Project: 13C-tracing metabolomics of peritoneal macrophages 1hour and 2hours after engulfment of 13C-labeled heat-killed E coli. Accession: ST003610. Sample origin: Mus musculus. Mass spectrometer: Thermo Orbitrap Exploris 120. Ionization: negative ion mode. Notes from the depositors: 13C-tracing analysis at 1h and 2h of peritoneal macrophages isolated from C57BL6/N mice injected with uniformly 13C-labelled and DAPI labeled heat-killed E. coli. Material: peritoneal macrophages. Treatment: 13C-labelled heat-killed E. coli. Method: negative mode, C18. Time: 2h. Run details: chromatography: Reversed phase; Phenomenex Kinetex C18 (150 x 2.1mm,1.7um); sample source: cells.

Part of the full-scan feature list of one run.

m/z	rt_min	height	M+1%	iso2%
365.939	1.84	1.6e5	-	-
118.927	1.84	1.3e5	-	-
596.220	1.84	1.2e5	-	-
259.192	1.84	9.3e4	-	-
591.183	1.84	9.2e4	-	-
301.202	1.84	6.8e4	-	-
229.145	1.84	6.6e5	19	-
215.092	1.84	3.7e5	-	-
135.045	1.84	2.1e5	-	-
773.308	1.84	2.0e5	34	-
569.201	1.84	1.6e5	-	-
306.991	1.84	1.3e5	-	-
334.168	1.84	1.2e5	-	-
633.149	1.84	1.1e5	-	-
373.187	1.84	8.6e4	-	-
281.139	1.84	8.1e4	-	-
601.212	1.84	8.0e4	-	-
300.992	1.84	7.9e4	-	-
325.148	1.84	7.4e4	-	-
269.103	1.84	7.1e4	-	-
313.148	1.84	7.1e4	-	-
300.098	1.85	5.3e5	-	-
121.030	1.85	2.1e5	-	-
307.065	1.85	1.5e5	-	-
271.119	1.85	1.1e5	-	-
143.071	1.85	9.5e4	-	-
304.990	1.85	8.7e4	-	-
335.673	1.85	8.3e4	-	-
174.956	1.85	8.0e4	-	-
335.171	1.85	7.4e4	-	-
357.014	1.85	6.6e4	-	-
261.098	1.85	6.6e4	-	-
261.026	1.85	2.8e5	-	-
89.024	1.85	2.7e5	-	-
351.052	1.85	1.2e5	-	-
222.067	1.85	1.0e5	-	-
321.081	1.85	8.9e4	-	-
366.221	1.85	8.4e4	-	-
265.093	1.85	7.6e4	-	-
343.212	1.85	6.7e4	-	-
447.134	1.86	2.6e5	22	-
208.105	1.86	1.5e5	-	-
155.071	1.86	1.4e5	-	-
363.202	1.86	1.2e5	-	-
329.171	1.86	1.1e5	-	-
277.058	1.86	9.2e4	-	-
197.118	1.86	8.3e4	-	-
165.041	1.86	1.7e5	-	-
327.164	1.86	1.4e5	-	-
483.262	1.86	1.3e5	-	-
421.187	1.86	1.2e5	-	-
303.991	1.86	8.8e4	-	-
253.108	1.86	7.7e4	-	-
403.234	1.86	7.3e4	-	-
302.990	1.86	6.9e4	-	-
368.977	1.87	5.9e5	-	-
103.040	1.87	5.4e5	-	-
310.164	1.87	3.1e5	-	-
482.263	1.87	2.4e5	-	-
399.919	1.87	1.8e5	-	-
349.073	1.87	1.7e5	-	-
342.101	1.87	1.4e5	-	-
264.158	1.87	1.2e5	-	-
394.976	1.87	1.2e5	-	-
273.171	1.87	1.1e5	-	-
225.150	1.87	9.8e4	-	-
213.056	1.87	8.8e4	-	-
324.179	1.87	8.0e4	-	-
253.093	1.87	3.5e5	12	-
278.153	1.87	2.2e5	-	-
300.135	1.87	2.1e5	-	-
401.916	1.87	1.3e5	-	-
482.756	1.87	8.4e4	-	-
145.051	1.87	7.8e4	-	-
243.173	1.87	6.6e4	-	-
223.118	1.87	2.8e5	-	-
129.056	1.87	1.6e5	-	-
301.129	1.87	1.3e5	-	-
267.160	1.87	1.1e5	-	-
347.047	1.87	1.1e5	-	-
209.103	1.87	1.0e5	-	-
339.164	1.87	9.9e4	-	-
302.132	1.87	8.8e4	-	-
68.807	1.87	7.8e4	-	-
280.150	1.87	7.7e4	-	-
163.076	1.87	7.4e4	-	-
287.114	1.87	7.4e4	-	-
361.150	1.88	1.8e5	-	-
238.098	1.88	1.7e5	-	-
94.981	1.88	1.2e5	-	-
284.103	1.88	1.2e5	-	-
487.255	1.88	9.8e4	-	-
335.111	1.88	9.4e4	-	-
277.144	1.88	8.3e4	-	-
515.213	1.88	8.1e4	-	-
182.989	1.88	2.6e5	-	-
347.171	1.88	1.8e5	-	-
146.966	1.88	1.3e5	-	-
144.045	1.88	1.3e5	-	-
244.138	1.88	1.1e5	-	-
359.066	1.89	4.5e5	15	14
335.021	1.89	4.4e5	14	36
241.145	1.89	3.3e5	19	-
295.086	1.89	2.8e5	-	-
201.113	1.89	1.4e5	-	-
99.045	1.89	1.2e5	-	-
263.129	1.89	1.2e5	-	-
289.070	1.89	1.2e5	-	-
315.145	1.89	1.0e5	-	-
320.190	1.89	1.0e5	-	-
359.171	1.89	8.4e4	-	-
144.923	1.89	8.1e4	-	-
94.925	1.89	1.5e5	-	-
462.963	1.89	1.5e5	-	-
587.308	1.89	1.4e5	-	-
346.049	1.89	1.3e5	-	-
162.104	1.89	8.5e4	-	-
172.958	1.89	8.2e4	-	-
297.134	1.89	7.3e4	-	-
303.181	1.89	6.6e4	-	-
295.137	1.90	1.5e5	-	-
476.979	1.90	1.3e5	-	-
284.108	1.90	9.8e4	-	-
256.846	1.90	8.8e4	-	-
371.207	1.90	7.7e4	-	-
418.973	1.90	6.8e4	-	-
209.155	1.90	2.6e5	-	-
119.947	1.90	1.6e5	-	-
239.092	1.90	1.5e5	-	-
265.142	1.90	1.3e5	-	-
375.277	1.90	1.1e5	-	-
275.072	1.90	1.0e5	-	-
104.954	1.90	7.8e4	-	-
239.067	1.91	2.0e5	-	-
392.977	1.91	1.5e5	-	-
174.887	1.91	1.4e5	-	-
201.906	1.91	9.6e4	-	-
332.174	1.91	9.0e4	-	-
305.033	1.91	8.9e4	-	-
449.130	1.91	7.7e4	-	-
534.985	1.91	4.2e5	20	-
222.121	1.91	3.7e5	23	-
506.990	1.91	2.8e5	-	-
283.137	1.91	1.5e5	-	-
442.993	1.91	1.5e5	-	-
287.223	1.91	1.5e5	-	-
419.247	1.91	1.1e5	-	-
287.186	1.91	9.7e4	-	-
205.107	1.91	7.2e4	-	-
138.020	1.92	3.1e5	-	-
313.114	1.92	2.7e5	-	-
256.192	1.92	1.2e5	-	-
741.274	1.92	7.7e4	-	-
325.203	1.92	7.2e4	-	-
601.323	1.92	3.2e5	35	-
273.075	1.92	2.4e5	-	-
92.928	1.92	2.3e5	-	-
595.289	1.92	1.3e5	-	-
271.155	1.92	1.2e5	-	-
211.134	1.92	1.1e5	-	-
282.208	1.92	5.0e5	17	-
309.153	1.92	2.4e5	-	-
255.822	1.92	1.6e5	-	-
257.819	1.92	1.6e5	-	-
329.197	1.92	1.6e5	-	-
238.102	1.92	1.1e5	-	-
520.268	1.92	9.4e4	-	-
373.242	1.92	8.2e4	-	-
409.218	1.92	6.6e4	-	-
329.233	1.93	4.9e5	19	-
169.087	1.93	2.2e5	-	-
150.002	1.93	1.9e5	-	-
544.268	1.93	1.2e5	-	-
492.127	1.93	1.2e5	-	-
177.092	1.93	1.2e5	-	-
425.071	1.93	1.0e5	-	-
196.134	1.93	9.9e4	-	-
331.176	1.93	9.6e4	-	-
167.837	1.93	8.1e4	-	-
93.824	1.93	7.4e4	-	-
73.029	1.93	6.7e4	-	-
194.987	1.93	3.8e5	-	-
129.092	1.93	3.6e5	-	-
355.112	1.93	2.3e5	-	-
365.140	1.93	2.0e5	-	-
118.927	1.93	1.7e5	-	-
153.869	1.93	1.5e5	-	-
323.107	1.93	1.3e5	-	-
490.130	1.93	1.1e5	-	-
397.078	1.93	1.0e5	-	-
168.030	1.93	8.1e4	-	-
355.195	1.93	8.0e4	-	-
269.103	1.93	7.5e4	-	-
357.108	1.93	7.2e4	-	-
125.900	1.93	7.1e4	-	-
197.808	1.94	2.9e5	-	-
333.135	1.94	1.4e5	-	-
419.021	1.94	9.5e4	-	-
673.420	1.94	9.1e4	-	-
169.834	1.94	7.1e4	-	-
195.811	1.94	2.0e5	-	-
371.084	1.94	1.3e5	-	-
429.050	1.94	9.8e4	-	-
277.145	1.95	4.7e5	18	-
255.160	1.95	1.4e5	-	-
371.226	1.95	1.4e5	-	-
299.187	1.95	1.4e5	-	-
269.176	1.95	1.2e5	-	-
309.170	1.95	1.0e5	-	-
383.044	1.95	9.7e4	-	-
128.010	1.95	7.6e4	-	-
543.445	1.95	2.1e5	40	-
93.001	1.95	1.5e5	-	-
321.174	1.95	1.2e5	-	-
415.234	1.95	9.5e4	-	-
155.866	1.95	9.3e4	-	-
147.019	1.95	8.7e4	-	-
357.210	1.95	8.0e4	-	-
621.305	1.95	7.6e4	-	-
507.273	1.96	6.5e5	28	-
141.017	1.96	5.9e5	-	-
531.273	1.96	5.4e5	38	-
405.268	1.96	3.3e5	-	-
571.289	1.96	2.9e5	-	-
496.268	1.96	2.1e5	-	-
199.805	1.96	1.3e5	-	-
417.231	1.96	8.3e4	-	-
391.234	1.96	6.7e4	-	-
257.176	1.96	4.7e5	16	-
379.156	1.96	3.9e5	30	-
323.169	1.96	2.8e5	-	-
695.350	1.96	2.2e5	37	-
257.133	1.96	1.9e5	-	-
522.284	1.96	1.5e5	-	-
389.292	1.96	1.5e5	-	-
408.268	1.96	1.3e5	-	-
396.146	1.96	1.3e5	-	-
367.168	1.96	9.0e4	-	-
251.114	1.96	7.6e4	-	-
877.371	1.96	5.8e5	34	-
369.127	1.96	4.0e5	19	41
411.094	1.96	3.1e5	-	-
165.056	1.96	2.8e5	-	-
719.441	1.96	2.7e5	47	-
451.086	1.96	1.5e5	-	-
501.111	1.96	1.5e5	-	-
645.327	1.96	1.0e5	-	-
343.071	1.96	9.6e4	-	-
497.168	1.96	8.1e4	-	-
953.508	1.96	6.8e4	-	-
329.153	1.97	4.9e5	21	42
236.105	1.97	4.8e5	-	-
343.213	1.97	3.9e5	27	-
270.208	1.97	3.5e5	20	-
515.340	1.97	2.3e5	-	-
512.330	1.97	1.9e5	-	-
356.171	1.97	1.7e5	-	-
152.035	1.97	1.2e5	-	-
568.362	1.97	1.0e5	-	-
93.824	1.97	1.0e5	-	-
134.897	1.97	7.8e4	-	-
305.216	1.97	4.8e5	23	-
221.155	1.97	2.7e5	-	-
375.277	1.97	2.3e5	-	-
93.021	1.97	1.9e5	-	-
647.321	1.97	1.2e5	-	-
435.242	1.97	1.0e5	-	-
305.082	1.97	9.2e4	-	-
377.086	1.97	8.3e4	-	-
97.328	1.97	8.2e4	-	-
406.271	1.97	7.0e4	-	-
597.305	1.98	3.1e5	27	-
497.129	1.98	1.9e5	-	-
358.122	1.98	1.1e5	-	-
373.278	1.98	9.6e4	-	-
373.187	1.98	7.5e4	-	-
557.289	1.98	5.7e5	39	-
387.286	1.98	4.3e5	24	-
401.302	1.98	4.0e5	28	-
284.223	1.98	2.9e5	-	-
454.353	1.98	2.5e5	-	-
483.273	1.98	2.2e5	-	-
337.184	1.98	1.7e5	-	-
452.346	1.98	1.5e5	-	-
533.289	1.98	1.4e5	-	-
291.160	1.98	1.4e5	-	-
183.012	1.98	1.3e5	-	-
341.180	1.98	1.2e5	-	-
499.126	1.98	8.9e4	-	-
331.249	1.98	7.5e4	-	-
383.143	1.99	4.5e5	-	-
393.172	1.99	3.4e5	-	-
425.110	1.99	2.5e5	-	-
665.355	1.99	1.7e5	49	-
385.140	1.99	1.5e5	-	-
389.237	1.99	1.3e5	-	-
93.824	1.99	1.2e5	-	-
377.257	1.99	9.4e4	-	-
463.161	1.99	8.3e4	-	-
81.296	1.99	8.2e4	-	-
583.326	1.99	8.2e4	-	-
332.174	1.99	5.7e5	36	-
733.457	1.99	3.2e5	52	-
709.366	1.99	2.4e5	-	-
963.408	1.99	1.9e5	42	-
651.376	1.99	1.7e5	-	-
499.327	1.99	1.6e5	-	-
422.150	1.99	1.5e5	-	-
228.990	1.99	1.3e5	-	-
673.358	1.99	1.1e5	-	-
410.162	1.99	1.0e5	-	-
68.996	1.99	6.6e4	-	-
609.214	2.00	3.9e5	-	-
502.337	2.00	1.7e5	-	-
404.292	2.00	1.0e5	-	-
228.169	2.00	9.8e4	-	-
323.190	2.00	6.5e5	-	-
311.117	2.00	4.9e5	-	-
313.239	2.00	3.1e5	-	-
83.025	2.00	2.8e5	-	-
779.563	2.00	1.2e5	-	-
482.255	2.00	1.1e5	-	-
308.198	2.00	9.6e4	-	-
830.475	2.00	8.1e4	-	-
299.081	2.00	7.9e4	-	-
329.233	2.01	3.9e5	24	-
289.054	2.01	1.9e5	-	-
80.002	2.01	1.6e5	-	-
165.019	2.01	1.1e5	-	-
425.213	2.01	9.2e4	-	-
417.231	2.01	8.7e4	-	-
363.185	2.01	8.4e4	-	-
219.088	2.01	7.8e4	-	-
485.279	2.01	3.6e5	-	-
215.051	2.01	1.9e5	-	-
431.177	2.01	1.5e5	-	-
503.108	2.01	1.1e5	-	-
65.014	2.01	1.1e5	-	-
521.259	2.01	7.9e4	-	-
240.081	2.01	6.8e4	-	-
305.067	2.01	3.6e5	-	-
529.305	2.01	2.1e5	-	-
407.187	2.01	2.0e5	-	-
535.304	2.01	1.8e5	-	-
118.927	2.01	1.6e5	-	-
358.127	2.01	1.2e5	-	-
251.114	2.01	9.0e4	-	-
134.865	2.01	7.2e4	-	-
341.044	2.02	4.5e5	-	-
397.158	2.02	2.9e5	-	-
747.473	2.02	2.3e5	50	-
343.041	2.02	1.9e5	-	-
161.022	2.02	1.6e5	-	-
723.382	2.02	1.2e5	-	-
445.287	2.02	1.1e5	-	-
444.786	2.02	1.1e5	-	-
375.320	2.02	7.2e4	-	-
281.249	2.02	7.1e4	-	-
271.192	2.02	3.7e5	-	-
403.195	2.02	1.9e5	-	-
439.125	2.02	1.7e5	-	-
93.824	2.02	1.4e5	-	-
97.328	2.02	1.3e5	-	-
185.155	2.02	1.2e5	-	-
66.591	2.02	1.2e5	-	-
399.156	2.02	1.2e5	-	-
384.177	2.02	9.5e4	-	-
155.108	2.02	8.8e4	-	-
237.150	2.03	3.0e5	-	-
411.242	2.03	2.1e5	-	-
473.403	2.03	1.8e5	-	-
299.186	2.03	1.7e5	-	-
327.218	2.03	1.4e5	-	-
439.789	2.03	1.2e5	-	-
389.284	2.03	6.7e4	-	-
836.475	2.03	2.4e5	-	-
953.509	2.03	1.3e5	-	-
393.223	2.03	8.3e4	-	-
342.173	2.04	1.5e5	-	-
814.559	2.04	8.8e4	-	-
185.118	2.04	7.0e4	-	-
240.059	2.04	5.7e5	-	-
347.094	2.04	4.7e5	-	-
305.176	2.04	2.9e5	30	-
229.145	2.04	2.3e5	-	-
443.224	2.04	1.4e5	-	-
315.254	2.04	1.3e5	-	-
225.025	2.04	1.3e5	-	-
585.341	2.04	1.2e5	-	-
762.585	2.04	1.1e5	-	-
457.258	2.04	9.0e4	-	-
389.255	2.04	7.0e4	-	-
389.292	2.05	3.6e5	-	-
353.216	2.05	3.3e5	28	-
466.808	2.05	2.6e5	88	-
511.304	2.05	2.4e5	-	-
224.028	2.05	1.9e5	-	-
285.065	2.05	1.3e5	-	-
343.231	2.05	1.2e5	-	-
497.168	2.05	1.1e5	-	-
